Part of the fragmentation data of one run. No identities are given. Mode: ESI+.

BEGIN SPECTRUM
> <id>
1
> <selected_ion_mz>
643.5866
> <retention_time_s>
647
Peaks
118.9940=10,
121.0115=11,
122.0137=10,
137.0095=24,
138.1680=12,
153.0034=27,
171.0152=40,
171.9711=17,
172.0136=13,
173.0097=27,
197.0139=15,
217.0048=10,
249.0783=15,
273.0569=13,
351.1754=12,
371.1732=12,
390.2846=14,
391.3033=50,
407.2370=10,
407.3036=30,
429.3468=13,
435.2691=11,
535.8884=12,
554.6812=11,
558.6107=12,
601.4869=86,
601.5437=11,
602.4902=27,
603.4926=30,
640.5601=41,
640.9597=11,
641.4757=33,
641.5505=29,
641.6097=14,
641.9764=12,
643.5928=100
END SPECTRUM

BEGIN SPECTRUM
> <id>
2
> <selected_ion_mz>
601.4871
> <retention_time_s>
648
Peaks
164.9874=3,
179.0014=5,
179.9975=2,
180.9847=2,
182.9990=1,
194.9950=9,
195.9977=2,
197.0125=10,
197.9716=1,
198.0110=2,
198.9924=6,
199.9953=2,
210.9876=2,
213.0083=10,
214.0101=4,
214.9864=6,
215.0220=2,
215.9805=1,
217.0038=1,
229.0019=9,
229.9998=1,
230.9840=3,
231.0197=3,
232.9944=2,
247.0145=5,
248.0119=2,
249.0787=2,
267.0883=4,
281.1075=2,
282.1036=1,
283.1028=1,
435.2690=1,
436.2799=1,
519.3711=2,
584.6858=1,
601.4864=100
END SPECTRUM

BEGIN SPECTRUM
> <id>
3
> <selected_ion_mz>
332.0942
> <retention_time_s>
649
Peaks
80.9468=8,
137.9260=10,
149.0608=12,
162.9075=12,
178.0551=9,
183.0329=9,
192.0645=6,
195.0237=9,
216.0346=7,
242.2739=10,
259.8899=12,
270.0966=6,
275.2730=7,
284.8098=10,
291.8763=8,
296.0678=6,
302.0470=8,
307.9083=7,
308.8689=6,
310.1052=8,
314.0865=15,
315.0884=12,
320.3617=10,
329.8818=8,
330.0700=8,
330.1692=9,
330.2449=11,
332.0947=100
END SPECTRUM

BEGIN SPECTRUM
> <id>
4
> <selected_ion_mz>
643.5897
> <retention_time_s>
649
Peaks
85.1014=15,
137.0105=10,
138.0098=11,
153.0009=16,
155.0179=16,
156.0172=20,
169.0385=9,
171.0146=100,
173.0151=10,
180.9784=18,
190.9034=12,
203.1639=11,
207.0757=10,
210.9940=11,
213.0025=15,
230.0018=15,
236.0946=10,
261.1840=11,
294.9595=14,
295.9020=13,
389.2940=11,
391.3031=24,
407.2991=49,
408.3036=17,
429.7486=9,
560.2078=10,
560.5294=9,
601.3611=11,
601.4883=48,
602.4745=18,
604.4849=13,
640.5555=28,
640.8920=10,
641.4669=12,
641.5602=27,
643.5870=53
END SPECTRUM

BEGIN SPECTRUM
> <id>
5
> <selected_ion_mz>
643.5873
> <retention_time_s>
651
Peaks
137.0100=34,
137.1045=16,
138.0130=11,
139.0121=20,
153.0053=40,
155.0033=24,
155.0201=26,
169.0313=10,
171.0156=87,
173.0140=18,
175.1301=20,
195.9938=13,
197.0117=23,
230.9813=10,
249.1542=17,
267.0333=11,
281.1087=13,
390.2507=11,
391.3055=24,
407.2964=36,
408.3061=23,
409.2946=22,
451.3813=13,
509.3678=10,
527.5784=19,
573.4884=11,
595.9741=13,
601.4760=100,
602.4860=50,
603.4830=15,
603.5125=18,
640.5503=31,
641.4772=28,
641.5543=29,
641.9981=17,
643.5956=70
END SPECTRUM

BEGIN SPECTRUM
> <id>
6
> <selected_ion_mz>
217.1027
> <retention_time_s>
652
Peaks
80.9461=12,
107.0536=6,
116.1060=7,
161.1081=5,
175.0338=6,
175.1014=5,
176.1333=6,
176.9475=6,
200.0727=6,
217.1030=100
END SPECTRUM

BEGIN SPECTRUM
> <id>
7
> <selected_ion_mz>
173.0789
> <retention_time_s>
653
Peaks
130.0284=5,
130.0607=28,
173.0770=100
END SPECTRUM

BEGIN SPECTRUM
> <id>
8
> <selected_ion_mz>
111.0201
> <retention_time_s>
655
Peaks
82.9383=8,
88.0034=31,
96.0136=5,
97.0085=99,
98.0086=57,
100.0118=37,
106.0138=100,
107.0149=48,
109.0220=11
END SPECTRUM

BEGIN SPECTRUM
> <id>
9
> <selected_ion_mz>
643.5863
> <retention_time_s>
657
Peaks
133.8689=16,
137.0068=35,
138.0067=14,
153.0045=49,
155.0197=18,
171.0129=91,
172.0141=19,
173.0156=26,
194.9933=19,
198.0130=21,
199.0036=14,
210.9924=17,
213.0061=29,
230.9946=21,
296.8922=13,
349.1624=15,
391.3058=51,
392.3004=19,
407.3003=20,
408.3036=35,
433.2424=13,
444.1325=13,
474.8877=13,
505.7602=19,
519.4460=16,
601.4064=17,
601.4806=77,
602.4950=56,
603.4776=27,
640.5585=41,
641.3983=20,
641.4768=86,
641.5617=33,
641.6317=14,
641.9561=15,
643.5837=100
END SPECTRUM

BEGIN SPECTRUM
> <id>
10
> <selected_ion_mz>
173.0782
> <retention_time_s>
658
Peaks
86.9223=6,
130.0593=14,
133.0643=6,
133.9295=4,
142.9646=4,
153.9549=9,
155.8628=9,
173.0766=100
END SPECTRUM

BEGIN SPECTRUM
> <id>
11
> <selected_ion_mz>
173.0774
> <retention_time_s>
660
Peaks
124.9538=15,
130.0599=8,
133.9283=14,
173.0782=100
END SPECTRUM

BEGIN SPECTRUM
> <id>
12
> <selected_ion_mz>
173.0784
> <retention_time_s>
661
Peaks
84.0770=12,
128.1043=6,
130.0626=43,
165.0726=11,
173.0781=100
END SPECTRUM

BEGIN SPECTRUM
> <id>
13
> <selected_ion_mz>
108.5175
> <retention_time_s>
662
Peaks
93.0531=67,
98.9509=56,
99.0768=100,
100.1226=39,
106.0130=78,
107.0163=100
END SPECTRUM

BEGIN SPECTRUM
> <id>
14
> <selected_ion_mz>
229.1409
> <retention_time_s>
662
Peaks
104.9490=6,
123.0421=4,
129.9370=5,
139.1086=8,
145.9332=4,
145.9576=5,
148.0849=7,
158.9617=5,
160.9577=10,
172.0864=4,
184.8936=6,
197.0969=4,
202.9008=4,
205.9835=5,
211.1198=4,
224.8738=4,
229.1398=100
END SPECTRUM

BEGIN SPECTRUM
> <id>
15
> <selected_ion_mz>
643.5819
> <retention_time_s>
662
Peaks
118.9327=10,
118.9974=14,
137.0080=38,
139.0185=17,
153.0015=54,
155.0165=20,
171.0139=89,
180.9810=10,
184.8920=20,
194.9911=18,
199.9881=17,
214.9877=10,
216.9151=11,
216.9942=10,
228.9992=16,
230.0085=15,
268.0808=12,
372.1040=10,
391.3042=15,
406.2906=14,
407.3037=26,
408.3039=21,
409.2425=11,
409.3167=20,
601.4803=100,
602.4888=16,
603.4833=10,
604.4919=31,
605.4840=10,
632.4542=12,
640.5609=45,
641.4759=49,
641.5637=28,
641.6636=10,
641.9234=11,
643.5892=90
END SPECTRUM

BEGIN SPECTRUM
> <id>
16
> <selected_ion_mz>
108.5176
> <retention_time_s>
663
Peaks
92.9487=76,
97.9508=86,
98.9505=100,
107.0175=90
END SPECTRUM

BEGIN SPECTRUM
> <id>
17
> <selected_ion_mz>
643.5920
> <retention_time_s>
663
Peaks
121.0071=13,
122.0137=8,
137.0077=11,
138.0056=10,
139.0023=17,
153.0051=23,
156.0214=14,
168.0787=8,
171.0138=100,
173.0122=11,
180.9787=9,
182.9723=12,
197.0142=24,
199.0031=8,
210.9913=10,
215.9828=8,
232.0286=9,
244.0828=8,
247.0157=10,
297.0812=9,
391.3117=20,
392.3107=11,
407.3043=28,
408.3037=35,
409.3015=13,
410.3109=11,
601.4912=46,
602.4724=43,
603.4848=11,
604.4874=16,
640.4014=12,
640.5556=36,
640.9483=9,
641.4798=41,
641.5791=17,
643.5836=49
END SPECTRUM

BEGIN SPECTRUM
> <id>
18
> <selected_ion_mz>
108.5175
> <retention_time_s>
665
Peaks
77.9998=100,
96.0075=94,
97.0119=91
END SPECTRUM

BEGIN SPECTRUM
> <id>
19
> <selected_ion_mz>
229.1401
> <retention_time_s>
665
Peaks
90.9778=6,
118.9704=2,
119.9724=3,
158.9647=4,
163.9636=4,
184.8956=4,
187.0575=4,
188.9622=4,
213.1137=5,
229.1399=100
END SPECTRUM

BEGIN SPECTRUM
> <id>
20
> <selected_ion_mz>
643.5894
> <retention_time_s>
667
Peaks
137.0097=21,
152.9968=14,
153.0103=14,
171.0124=92,
172.0173=35,
173.0128=13,
184.9003=15,
185.1203=14,
190.9076=24,
193.0678=11,
229.0024=31,
234.1270=18,
301.2103=24,
307.9785=11,
332.1005=14,
391.3024=33,
405.2807=11,
407.3013=22,
408.3109=43,
409.3145=20,
430.9251=14,
522.3420=14,
556.3689=15,
592.3848=12,
601.3464=11,
601.4769=62,
602.4119=14,
602.4806=67,
603.4894=41,
640.5131=14,
640.5728=47,
640.8676=11,
641.3907=17,
641.4805=84,
641.5562=18,
643.5831=100
END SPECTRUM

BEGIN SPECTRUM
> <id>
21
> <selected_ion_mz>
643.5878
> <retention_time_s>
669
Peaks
121.0122=10,
153.0009=23,
155.0196=25,
165.0983=7,
168.0347=13,
171.0128=58,
172.0143=8,
178.9948=7,
180.9799=8,
184.8833=7,
196.9731=13,
197.0084=13,
213.0042=14,
215.0059=8,
221.2190=7,
229.0047=12,
241.1154=8,
267.0923=7,
268.9681=9,
270.1883=7,
322.1830=6,
332.0988=6,
341.3101=6,
391.3125=21,
392.3082=8,
393.3124=10,
407.2913=15,
408.3057=12,
409.2215=7,
586.9016=7,
601.4907=41,
602.4882=33,
640.5653=33,
641.4788=42,
641.5619=20,
643.5898=100
END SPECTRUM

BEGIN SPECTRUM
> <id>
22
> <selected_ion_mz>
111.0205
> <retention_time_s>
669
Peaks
88.0055=24,
88.0204=20,
88.9944=15,
94.0670=12,
96.9706=14,
97.0088=100,
97.9726=10,
98.0084=60,
99.0085=11,
100.0132=47,
106.0144=86,
106.9946=7,
107.0095=12,
107.0684=8,
109.0190=73
END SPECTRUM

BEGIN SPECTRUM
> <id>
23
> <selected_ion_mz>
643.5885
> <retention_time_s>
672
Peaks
122.0110=8,
137.0097=13,
138.0100=8,
142.8907=6,
153.0123=15,
155.0225=11,
171.0127=37,
172.0134=16,
183.9794=7,
191.0280=8,
197.0108=7,
198.0098=9,
210.9891=16,
213.0078=6,
214.9858=10,
268.9401=10,
317.0759=8,
373.2964=8,
391.3058=26,
407.2995=38,
408.2974=13,
409.3090=7,
416.2855=7,
431.3423=7,
435.2849=6,
447.2589=6,
495.3126=7,
517.4635=6,
601.4811=100,
602.4886=33,
628.5143=10,
640.4275=8,
640.5516=28,
641.4793=25,
641.5710=19,
643.5875=91
END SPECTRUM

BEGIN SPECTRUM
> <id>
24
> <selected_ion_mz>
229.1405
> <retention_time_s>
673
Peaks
119.9782=4,
129.9655=4,
148.0839=9,
161.0146=5,
163.9705=6,
181.9745=6,
184.8872=6,
186.9753=5,
188.9064=5,
190.0456=4,
205.0131=4,
211.0964=4,
211.1379=6,
213.0415=6,
229.1383=100
END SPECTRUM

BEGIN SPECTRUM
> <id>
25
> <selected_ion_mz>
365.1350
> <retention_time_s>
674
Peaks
90.9786=4,
117.0905=3,
146.0072=3,
147.1123=2,
158.9691=6,
164.0823=4,
168.0331=3,
183.2138=3,
184.8907=5,
205.0860=3,
226.9497=2,
236.8462=3,
248.2749=2,
252.8673=2,
260.9698=3,
283.0918=1,
298.8838=6,
298.9684=2,
347.2804=3,
363.0864=2,
363.1223=2,
363.2365=3,
363.2733=4,
363.3207=3,
365.1376=100
END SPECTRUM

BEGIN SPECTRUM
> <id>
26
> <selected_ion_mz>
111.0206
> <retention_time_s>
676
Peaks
87.0014=17,
88.0055=32,
89.0041=31,
95.9839=11,
96.9534=11,
97.0098=91,
98.0090=38,
98.9322=4,
100.0108=24,
100.9441=6,
106.0146=100,
106.1345=4,
107.0128=31,
109.0191=58,
111.0196=17
END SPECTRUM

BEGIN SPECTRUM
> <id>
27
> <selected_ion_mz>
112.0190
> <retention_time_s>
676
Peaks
82.9362=16,
84.0571=14,
88.0045=82,
89.0032=18,
89.0139=16,
89.9973=15,
94.0362=14,
97.0121=21,
98.0085=88,
99.1317=13,
99.8937=9,
99.9977=11,
100.0095=15,
100.1334=11,
101.0074=33,
106.0155=100,
107.0137=36,
108.0012=13,
108.9671=6,
109.0219=77,
110.0143=26
END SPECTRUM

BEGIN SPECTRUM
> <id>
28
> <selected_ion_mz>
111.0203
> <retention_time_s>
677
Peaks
87.0023=7,
88.0050=25,
88.1096=5,
89.0028=7,
97.0089=100,
98.0052=24,
100.0135=52,
100.8572=2,
106.0169=54,
109.0178=59
END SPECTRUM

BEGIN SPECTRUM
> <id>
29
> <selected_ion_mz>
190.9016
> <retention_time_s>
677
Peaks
108.9054=31,
116.0706=86,
125.0699=97,
147.0795=100,
149.0825=77,
149.1091=46,
150.1024=51,
150.1183=63,
150.9463=66,
162.1044=69,
163.1143=71,
167.9330=54,
173.0845=80
END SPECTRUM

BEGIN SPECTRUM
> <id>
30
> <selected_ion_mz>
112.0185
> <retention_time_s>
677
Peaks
88.0049=23,
89.0033=33,
97.0107=100,
98.0113=46,
99.0079=23,
100.0131=22,
101.0140=10,
105.9943=7,
106.0129=35,
106.9846=11,
107.0124=67,
109.0160=32,
110.0199=9,
112.0186=9
END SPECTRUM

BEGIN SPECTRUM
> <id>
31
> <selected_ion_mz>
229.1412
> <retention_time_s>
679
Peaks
101.0726=4,
119.9248=4,
119.9800=6,
121.0579=5,
126.0554=3,
130.9702=3,
132.0848=4,
133.9903=3,
147.0867=3,
148.0848=3,
162.9982=3,
182.8887=4,
182.9572=3,
184.8895=9,
188.9792=3,
189.1162=6,
190.0941=3,
190.9534=3,
211.1246=4,
227.0547=2,
229.1401=100
END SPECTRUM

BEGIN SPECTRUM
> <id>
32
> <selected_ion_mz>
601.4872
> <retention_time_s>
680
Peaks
164.9834=2,
179.0005=7,
180.0019=2,
180.9834=3,
182.9935=1,
194.9956=14,
197.0098=18,
198.0105=4,
198.9909=8,
199.0124=3,
199.9921=2,
210.9920=5,
213.0074=15,
214.0016=2,
214.9831=4,
215.0223=2,
216.9946=2,
229.0003=20,
230.0022=4,
230.9899=2,
232.9939=2,
247.0083=7,
248.0137=1,
267.0897=5,
268.0863=1,
281.1020=4,
282.1006=1,
283.0933=2,
297.1148=1,
301.0904=2,
358.1298=1,
435.2811=2,
501.9199=1,
582.5717=1,
599.4434=1,
601.4862=100
END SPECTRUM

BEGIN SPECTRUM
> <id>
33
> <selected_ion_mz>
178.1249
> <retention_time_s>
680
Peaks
101.0012=8,
119.0144=8,
119.0475=8,
121.0504=6,
123.0693=7,
132.1020=11,
135.0936=11,
136.9370=6,
138.0895=6,
161.0791=6,
178.1210=100
END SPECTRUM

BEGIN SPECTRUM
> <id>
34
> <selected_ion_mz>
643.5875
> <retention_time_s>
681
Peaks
117.0922=7,
118.9967=10,
121.0110=10,
137.0082=28,
153.0034=13,
155.0011=7,
155.0166=12,
171.0121=44,
172.0190=10,
172.0931=7,
197.0126=10,
197.2379=8,
212.9998=10,
229.0108=17,
231.0202=8,
269.1426=7,
281.1003=10,
317.0608=7,
340.9475=10,
355.3501=7,
373.2983=7,
389.2875=9,
391.3055=37,
392.3071=12,
407.2856=11,
408.2990=12,
447.1199=8,
487.3376=7,
601.4802=62,
602.4866=40,
603.4973=10,
620.7325=7,
640.5555=24,
641.4737=50,
641.5663=18,
643.5901=100
END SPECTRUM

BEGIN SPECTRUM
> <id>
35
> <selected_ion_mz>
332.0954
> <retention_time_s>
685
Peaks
91.0521=15,
130.1437=13,
152.9893=11,
162.9057=8,
165.9244=10,
167.9925=8,
181.8771=15,
199.0462=8,
210.0662=7,
211.0594=12,
240.2523=5,
240.2791=13,
242.2081=12,
252.0617=10,
255.0776=9,
268.8535=5,
268.8781=18,
284.7865=10,
284.8228=14,
288.8882=8,
289.1639=14,
290.1513=6,
295.2298=12,
296.0690=5,
297.2518=10,
308.8935=11,
314.0828=21,
330.0852=7,
330.2323=25,
332.0942=100
END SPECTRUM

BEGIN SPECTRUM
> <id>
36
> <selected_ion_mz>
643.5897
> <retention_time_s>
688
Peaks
121.0162=9,
123.0160=11,
137.0065=15,
138.0082=12,
153.0041=33,
154.0030=9,
155.0167=18,
164.9846=9,
171.0139=43,
172.0120=15,
173.0331=12,
179.0079=18,
197.0109=15,
198.9904=16,
213.0045=12,
217.0031=11,
229.0013=18,
232.9862=10,
247.0119=14,
249.0759=9,
391.2987=22,
392.2997=25,
407.2939=26,
407.3257=16,
408.2904=12,
430.2533=11,
601.4882=100,
602.4843=60,
603.4964=36,
604.4972=22,
640.5645=47,
641.0950=9,
641.3335=9,
641.4808=56,
641.5538=39,
643.5891=52
END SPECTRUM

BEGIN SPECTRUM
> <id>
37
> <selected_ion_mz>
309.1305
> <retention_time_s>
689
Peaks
97.1013=4,
103.0408=7,
120.0418=11,
135.0422=8,
140.9606=10,
150.0649=7,
154.0505=8,
177.1574=6,
196.0575=7,
204.0833=14,
209.0771=8,
226.0828=10,
226.9593=8,
250.1140=7,
271.9922=8,
272.0763=8,
274.0953=9,
274.1483=4,
282.8855=10,
291.1926=7,
292.1008=13,
304.9467=8,
307.1458=20,
307.1769=9,
307.2070=7,
309.1308=100
END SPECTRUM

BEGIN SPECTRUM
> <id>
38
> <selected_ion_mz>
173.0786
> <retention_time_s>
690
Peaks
97.0644=4,
130.0601=20,
132.9019=5,
145.0952=5,
159.1052=3,
173.0786=100
END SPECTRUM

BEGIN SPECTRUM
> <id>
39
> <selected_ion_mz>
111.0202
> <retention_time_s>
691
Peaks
88.0040=20,
89.0027=18,
96.0113=6,
97.0104=100,
98.0072=30,
99.8701=3,
100.0126=9,
106.0152=61,
107.0146=13,
109.0205=32
END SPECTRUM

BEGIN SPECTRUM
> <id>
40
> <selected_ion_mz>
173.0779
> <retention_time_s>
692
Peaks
115.9645=11,
130.0565=6,
139.1123=8,
173.0790=100
END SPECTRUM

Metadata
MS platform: maXis
Sample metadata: run type: blank
Dataset: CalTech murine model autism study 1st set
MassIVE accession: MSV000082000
